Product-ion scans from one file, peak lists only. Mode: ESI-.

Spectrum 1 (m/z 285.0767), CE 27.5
peak_mz	Int.
65.0019	10
89.0019	2
93.0334	8
97.0284	5
109.9998	58
119.0491	45
120.0522	2
121.0280	2
123.0075	3
136.9872	2
137.9949	18
141.9898	3
165.0185	31
165.9899	41
178.9979	5
200.0476	2
213.0549	2
242.0578	3
246.0522	3
270.0533	75
271.0568	5
285.0767	100

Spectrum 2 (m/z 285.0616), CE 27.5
peak_mz	Int.
59.0123	5
83.0318	1
93.0333	44
94.0369	2
123.0439	4
133.0288	2
137.0234	100
138.0274	3
161.1560	1
200.0659	1
242.0211	2
270.0166	2

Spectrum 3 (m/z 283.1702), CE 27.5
peak_mz	Int.
59.0125	1
107.0490	100
108.0523	3
163.1119	98
164.1153	5
253.0502	1
283.1701	90

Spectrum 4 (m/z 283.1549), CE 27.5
peak_mz	Int.
59.0125	100
71.0126	5
89.0231	3
95.0120	3
101.0229	4
113.0230	3
164.0620	3
175.0883	3
183.0436	3
211.0388	3
227.0343	6
239.0330	3
255.0297	24
283.1542	6

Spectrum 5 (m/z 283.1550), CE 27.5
peak_mz	Int.
58.9193	3
59.0125	100
71.0123	12
73.0282	7
80.9638	3
83.0488	4
85.0282	5
89.0230	9
101.0231	8
115.0389	3
135.0439	6
146.0360	4
147.0439	7
159.0437	4
161.0436	4
175.0390	4
179.1071	8
203.0353	4
239.1287	5
264.9800	6
268.0360	4
283.1560	17

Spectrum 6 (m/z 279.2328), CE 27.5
peak_mz	Int.
59.0124	1
279.2327	100

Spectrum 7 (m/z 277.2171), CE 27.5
peak_mz	Int.
59.0125	2
71.0125	1
259.2064	1
277.2171	100

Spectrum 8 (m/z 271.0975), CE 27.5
peak_mz	Int.
65.0019	4
89.0021	1
95.0126	1
97.0284	2
121.0283	1
123.0078	1
124.0155	37
137.0236	1
139.0391	9
149.9949	1
152.0105	83
153.0137	3
165.0184	8
256.0738	9
257.0772	1
271.0974	100

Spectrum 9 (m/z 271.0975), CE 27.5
peak_mz	Int.
65.0019	3
95.0127	1
96.0207	1
97.0281	2
121.0285	1
123.0076	1
124.0155	34
125.0190	1
137.0237	2
139.0390	10
149.9951	1
152.0105	78
153.0140	3
165.0185	8
174.0313	4
196.0513	1
200.0469	1
225.0921	2
228.0784	1
242.0579	1
256.0736	8
271.0974	100

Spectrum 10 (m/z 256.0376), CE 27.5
peak_mz	Int.
167.0495	3
183.0444	7
184.0522	2
195.0444	1
199.0392	4
200.0471	8
201.0551	2
210.0315	2
211.0394	100
212.0459	16
213.0514	1
227.0345	8
228.0418	1
256.0375	37

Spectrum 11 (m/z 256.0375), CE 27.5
peak_mz	Int.
167.0496	3
183.0444	7
184.0522	3
199.0394	2
200.0472	4
210.0319	2
211.0395	100
212.0458	17
213.0520	1
227.0344	5
228.0416	1
256.0376	30

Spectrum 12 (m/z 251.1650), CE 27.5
peak_mz	Int.
57.0332	77
58.0365	2
59.0125	4
69.0332	2
71.0124	2
71.0489	2
81.0696	2
83.0492	1
89.0230	1
123.0809	1
135.0078	1
191.1431	1
205.1588	2
207.1748	60
208.0529	5
208.1783	7
223.0763	5
232.0519	1
233.0602	3
233.1542	1
236.0471	5
251.1652	100

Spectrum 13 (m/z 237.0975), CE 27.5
peak_mz	Int.
55.0175	11
57.0332	10
58.0046	4
59.0125	71
70.0148	8
71.0125	100
72.9917	6
73.0282	39
75.0075	12
83.0126	19
85.0282	56
87.0075	7
89.0231	15
95.0125	7
99.0074	16
101.0232	92
113.0232	38
115.0025	6
120.9953	7
159.0288	10
161.0446	35
237.0971	23

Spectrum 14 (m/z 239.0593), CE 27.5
peak_mz	Int.
59.0125	15
74.9894	12
85.0282	1
87.0073	2
91.0208	11
93.0000	6
149.0085	5
161.0443	2
179.0553	8
206.9966	3
223.0277	100
224.0280	13

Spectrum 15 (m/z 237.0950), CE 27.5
peak_mz	Int.
56.9789	1
59.0123	1
71.0123	1
79.9563	2
98.9898	28
121.0647	9
137.0961	27
138.0996	2
160.0879	1
161.0961	7
187.0755	4
203.1070	100
204.1101	9
237.0950	20

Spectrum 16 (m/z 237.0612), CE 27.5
peak_mz	Int.
57.0331	3
59.0124	3
71.0126	5
72.9917	2
75.0075	5
85.0282	3
87.0075	100
88.0109	3
89.0229	3
101.0232	2
111.0076	1
113.0229	1
115.0024	2
120.9952	4
129.0182	11
237.0595	5

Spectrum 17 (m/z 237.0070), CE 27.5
peak_mz	Int.
59.0125	7
71.0125	37
73.0281	4
74.9896	8
75.0074	7
80.9638	3
85.0283	9
87.0074	35
90.9848	9
101.0231	8
105.0004	11
105.0371	7
113.0231	3
115.0025	64
120.9954	100
125.0233	4
129.0183	3
136.9904	3
148.9905	5
149.0269	8
179.0011	4
237.0072	13

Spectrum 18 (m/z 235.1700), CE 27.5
peak_mz	Int.
59.0125	19
69.9752	5
69.9793	9
71.0125	9
83.0124	3
85.0283	4
97.9600	3
101.0230	7
113.0229	4
191.0704	7
218.8153	3
235.1700	100

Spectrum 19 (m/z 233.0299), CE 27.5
peak_mz	Int.
57.0332	6
59.0125	100
67.0177	5
71.0126	28
71.0488	12
83.0129	8
85.0281	6
86.0231	5
87.0074	6
93.0333	24
99.0074	9
104.0341	69
111.0079	12
129.0182	15
146.0816	7
173.0451	20
188.0917	6

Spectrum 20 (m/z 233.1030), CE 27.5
peak_mz	Int.
59.0125	4
74.9894	7
93.0001	4
93.0333	1
118.9614	1
134.9929	7
136.9722	2
149.0086	72
150.0081	5
150.9877	1
159.0837	2
161.0632	4
215.0548	2
217.0715	100
218.0729	11
233.1029	98

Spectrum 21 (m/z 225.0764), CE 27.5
peak_mz	Int.
71.0527	2
93.0336	2
95.0125	1
101.0233	2
109.0283	3
121.0282	1
137.0234	23
138.0307	1
139.0753	3
165.0184	100
166.0216	6
166.0626	2
179.0338	2
180.0419	95
181.0454	6
195.0291	35
195.0655	72
196.0325	2
196.0688	6
210.0526	44
211.0557	3
225.0763	32

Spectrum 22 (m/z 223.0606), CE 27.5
peak_mz	Int.
93.0333	10
109.0284	2
121.0284	21
135.0441	9
137.0232	3
149.0234	47
150.0273	3
151.0392	1
152.0105	16
163.0392	13
164.0469	32
165.0185	10
165.0504	2
167.0342	3
169.0366	1
169.0498	8
179.0706	14
193.0134	59
194.0168	4
208.0370	100
209.0405	8
223.0606	53

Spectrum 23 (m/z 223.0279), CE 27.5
peak_mz	Int.
59.0125	1
59.9658	1
61.9869	1
74.9894	16
75.9610	1
93.0001	9
121.0282	1
149.0087	12
150.0095	1
150.9878	1
164.0471	1
193.0134	2
206.9965	5
207.9966	1
208.0365	3
223.0277	100

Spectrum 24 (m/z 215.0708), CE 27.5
peak_mz	Int.
93.0335	1
174.0313	21
175.0348	1
200.0471	100
201.0505	9
215.0707	56

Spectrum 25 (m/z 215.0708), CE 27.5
peak_mz	Int.
93.0334	2
169.0649	1
174.0314	21
175.0350	1
197.0594	1
200.0472	100
201.0506	9
215.0708	62

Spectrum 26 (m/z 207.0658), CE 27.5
peak_mz	Int.
59.0119	2
93.0328	1
101.0595	5
105.0335	4
109.0642	1
121.0279	1
123.0437	1
133.0284	29
134.0320	2
135.0434	1
149.0235	4
163.0023	1
163.0388	1
163.1115	1
164.0471	2
177.0185	22
178.0218	1
192.0421	100
193.0455	7
207.0658	19

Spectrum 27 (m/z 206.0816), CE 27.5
peak_mz	Int.
58.0285	34
70.0285	14
72.0077	5
91.0541	9
135.0441	2
147.0441	38
148.0480	3
162.0917	2
164.0708	100
165.0744	6
177.0184	2
192.0416	2
206.0815	38

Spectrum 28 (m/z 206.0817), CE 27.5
peak_mz	Int.
58.0285	65
59.0126	2
59.0318	1
70.0285	12
70.9919	1
72.0078	8
91.0541	9
135.0441	3
147.0442	40
148.0475	3
161.0228	1
162.0914	1
163.0385	2
164.0708	100
165.0740	6
177.0186	4
179.0335	1
192.0064	1
192.0420	5
206.0816	41

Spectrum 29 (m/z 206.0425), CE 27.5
peak_mz	Int.
59.0125	44
68.9968	13
71.0125	23
72.0158	12
72.9918	30
75.0075	16
87.0075	45
88.0110	11
99.0076	16
100.9868	7
103.0025	12
112.9868	21
115.0026	12
116.0060	10
129.0182	19
130.9976	100
144.0053	20
145.0133	52
157.0133	19
177.0190	22
192.0428	36
206.0426	36

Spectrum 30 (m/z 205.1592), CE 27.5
peak_mz	Int.
189.1280	2
205.1591	100

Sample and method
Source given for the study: Carya illinoinensis
Acquired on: Q Exactive
Dataset: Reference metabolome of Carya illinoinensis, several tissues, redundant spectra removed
